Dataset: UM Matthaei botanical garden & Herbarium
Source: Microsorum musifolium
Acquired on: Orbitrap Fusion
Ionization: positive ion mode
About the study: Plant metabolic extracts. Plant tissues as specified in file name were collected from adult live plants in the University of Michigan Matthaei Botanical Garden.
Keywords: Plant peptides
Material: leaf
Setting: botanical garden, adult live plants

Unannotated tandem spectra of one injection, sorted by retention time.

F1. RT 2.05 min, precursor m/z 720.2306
top: 139.0391. high: 301.0708, 426.2486. mid: 283.0597, 291.0855, 408.2384, 421.0915, 439.0999, 588.3026. low: 287.0550, 303.0842, 337.6744, 554.7246, 567.1963.

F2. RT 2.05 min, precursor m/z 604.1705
top: 362.1597. high: 524.2128. mid: 242.1022. low: 247.8237, 337.6700, 506.2057, 604.1705.

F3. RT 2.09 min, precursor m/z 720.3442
top: 426.2486. high: 139.0392, 301.0695, 408.2387, 588.3046, 720.3400. mid: 242.1022, 283.0605. low: 189.8981, 287.0542, 291.0854, 324.1979, 421.0889, 431.7821.

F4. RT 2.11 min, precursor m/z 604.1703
top: 362.1596, 524.2120. mid: 242.1017. low: 74.0849, 83.9759, 186.0264, 337.7831, 506.1995, 604.1683.

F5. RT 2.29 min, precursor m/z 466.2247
top: 341.1383, 343.1539. high: 297.1485. mid: 144.1019, 315.1585, 323.1277, 325.1432, 359.1490, 361.1642, 466.2219. low: 200.0597, 218.0702, 236.0808, 385.2032.

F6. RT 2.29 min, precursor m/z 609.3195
top: 343.1536, 466.2219. high: 341.1384, 468.2394. mid: 297.1479, 325.1444, 359.1476, 361.1655. low: 144.1012, 270.1158, 315.3748, 323.1289, 326.6706, 476.0977.

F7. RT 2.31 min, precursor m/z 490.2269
top: 365.1360. mid: 144.1020, 347.1253, 383.1464, 490.2209. low: 98.0969, 166.0836, 407.1838.

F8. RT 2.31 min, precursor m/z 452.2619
top: 166.0839, 327.1765. high: 345.1870. mid: 144.1020, 309.1668, 452.2618. low: 79.0415, 98.0554, 188.0657, 249.1452, 337.6642, 337.6981, 369.2216.

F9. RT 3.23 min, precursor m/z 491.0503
top: 257.0331. high: 239.0226. mid: 403.0697. low: 123.0443, 197.0117, 221.0119, 275.0446, 385.0574, 421.0806.

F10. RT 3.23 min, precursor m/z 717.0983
top: 257.0331. high: 239.0225, 403.0697. mid: 421.0809. low: 221.0128, 275.0437, 299.0799, 337.6571, 343.0475, 361.0602, 385.0586, 463.1271.

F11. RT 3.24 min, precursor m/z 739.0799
top: 425.0511. high: 443.0628. mid: 261.0043, 279.0150, 389.0297, 407.0421.

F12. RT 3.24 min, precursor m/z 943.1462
top: 257.0333, 403.0696. high: 239.0228. mid: 421.0799. low: 221.0152, 275.0447, 280.0472, 332.8547, 361.0602, 385.0604, 447.0596, 479.4713, 491.0503, 693.1086.

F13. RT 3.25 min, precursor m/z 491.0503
top: 257.0331. high: 123.0443, 239.0225. mid: 403.0699. low: 197.0125, 221.0121, 221.9957, 265.0017, 274.0071, 275.0443, 283.0135, 326.0178, 441.0161, 459.0282.

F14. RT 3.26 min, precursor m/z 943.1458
top: 403.0699. high: 257.0329. mid: 239.0232, 421.0794. low: 198.0271, 208.2186, 221.0123, 275.0437, 343.0500, 385.0590, 403.0167, 447.0583, 491.0498, 521.7087.

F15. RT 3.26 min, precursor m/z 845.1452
top: 575.1064. high: 429.0707. mid: 163.0390, 239.0227, 257.0323, 393.0490, 411.0581, 413.0755, 557.0914. low: 350.3781, 395.0645, 509.8207, 747.1230, 762.5020.

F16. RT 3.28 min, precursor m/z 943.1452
top: 403.0702. high: 239.0227, 257.0331. mid: 421.0796. low: 122.0223, 221.0135, 275.0430, 361.0588, 369.0110, 385.0589, 491.0507, 507.6892, 664.3970, 922.1559.

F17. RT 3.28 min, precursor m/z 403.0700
top: 257.0332. high: 239.0225. mid: 275.0435, 298.9994, 403.0715. low: 123.0447, 194.9751, 212.9862, 221.0133, 385.0620.

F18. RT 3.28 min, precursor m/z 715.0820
top: 257.0329, 403.0701. high: 239.0226, 401.0542, 419.0650. mid: 421.0792. low: 221.0118, 275.0434, 357.0649, 359.0489, 373.0591, 375.0758, 383.0437, 403.0178.

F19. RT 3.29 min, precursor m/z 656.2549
top: 656.2538. high: 242.1026. mid: 362.1582, 524.2131. low: 172.8400, 238.3018, 238.8311, 289.0829, 332.0835.

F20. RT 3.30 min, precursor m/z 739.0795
top: 425.0516. high: 443.0618. mid: 261.0047, 279.0147, 389.0301, 407.0405. low: 451.7887, 461.0761, 513.0338.

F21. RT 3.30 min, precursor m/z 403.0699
top: 257.0330. high: 239.0226. mid: 403.0717. low: 123.0443, 194.9749, 204.9823, 221.0126, 241.1051, 275.0434, 280.0504, 299.0004, 299.0793, 380.1740.

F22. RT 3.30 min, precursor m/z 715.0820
top: 257.0330, 403.0694. high: 239.0218, 401.0529. mid: 275.0440, 419.0617, 421.0779. low: 211.0285, 221.0134, 341.0299, 355.0473, 373.0598, 383.0430, 489.0312.

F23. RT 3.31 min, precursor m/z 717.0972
top: 257.0330. high: 239.0224, 403.0697. mid: 275.0437, 421.0801. low: 203.0047, 221.0115, 280.0492, 299.0795, 343.0478, 361.0594, 385.0596.

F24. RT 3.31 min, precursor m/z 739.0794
top: 425.0516. high: 443.0633. mid: 261.0053, 279.0157, 407.0421. low: 82.8730, 103.1163, 272.9810, 337.6776, 389.0299.

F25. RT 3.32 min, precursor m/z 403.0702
top: 257.0331. high: 239.0225. low: 55.9302, 140.0461, 221.0128, 257.0603, 275.0446, 276.1952, 337.6584, 403.0718.

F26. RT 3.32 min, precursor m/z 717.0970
top: 257.0331. high: 239.0224, 403.0699. mid: 421.0809. low: 88.9533, 221.0117, 275.0433, 299.0802, 361.0612, 384.3507, 385.0579, 425.0508, 429.0744.

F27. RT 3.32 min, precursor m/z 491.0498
top: 257.0331. high: 239.0226. mid: 403.0704. low: 123.0443, 197.0119, 203.0016, 221.0125, 275.0437, 299.0805, 385.0600, 421.0798, 429.0756.

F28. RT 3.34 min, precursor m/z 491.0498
top: 257.0331. high: 239.0224. mid: 429.0742. low: 91.0098, 123.0444, 170.9936, 221.0125, 275.0432, 275.0739, 281.0702, 322.2093, 403.0700, 447.0840.

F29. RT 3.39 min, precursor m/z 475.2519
top: 475.2502. mid: 249.0616. low: 109.9837, 259.9008, 337.6655, 371.9610, 424.1226.

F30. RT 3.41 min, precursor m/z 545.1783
top: 188.0707. high: 205.0972. low: 173.8761, 182.0641, 212.2561, 225.2807, 273.0667, 356.8893, 410.4918, 456.8039.
